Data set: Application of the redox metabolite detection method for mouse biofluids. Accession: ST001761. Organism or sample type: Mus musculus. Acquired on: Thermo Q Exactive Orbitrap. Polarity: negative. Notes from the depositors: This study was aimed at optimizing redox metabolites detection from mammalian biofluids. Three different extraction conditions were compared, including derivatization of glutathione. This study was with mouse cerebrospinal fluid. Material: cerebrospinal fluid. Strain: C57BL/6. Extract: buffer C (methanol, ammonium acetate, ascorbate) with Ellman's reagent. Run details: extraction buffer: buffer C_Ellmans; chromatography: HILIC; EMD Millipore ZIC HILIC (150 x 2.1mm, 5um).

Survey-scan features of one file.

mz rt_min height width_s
398.958 7.58 2.6e5 3
365.978 7.58 2.3e5 6
106.997 7.58 2.3e5 27
107.992 7.58 2.2e5 6
124.000 7.58 2.2e5 50
100.986 7.58 2.2e5 30
200.019 7.58 2.2e5 4
531.947 7.58 2.0e5 3
181.994 7.58 2.0e5 35
87.046 7.58 1.8e5 84
335.019 7.58 1.6e5 4
277.945 7.58 1.6e5 3
586.997 7.58 1.6e5 4
338.960 7.58 1.5e5 3
391.037 7.58 1.5e5 3
301.013 7.58 1.4e5 2
218.033 7.58 1.3e5 45
237.126 7.58 1.3e5 11
199.992 7.58 1.3e5 11
381.973 7.58 1.2e5 3
172.960 7.58 1.2e5 50
274.002 7.58 1.2e5 3
108.005 7.58 1.1e5 89
172.025 7.58 1.1e5 6
332.065 7.58 1.1e5 3
410.962 7.58 1.1e5 3
379.009 7.58 1.1e5 4
143.073 7.58 1.0e5 65
409.047 7.58 9.7e4 3
74.992 7.58 9.7e4 108
226.020 7.58 9.6e4 4
138.003 7.58 8.9e4 7
381.984 7.58 8.4e4 3
135.987 7.58 8.4e4 6
168.985 7.58 7.5e4 4
144.032 7.58 7.3e4 14
390.985 7.58 7.2e4 4
198.956 7.58 6.6e4 20
212.004 7.58 6.5e4 23
314.054 7.58 6.3e4 4
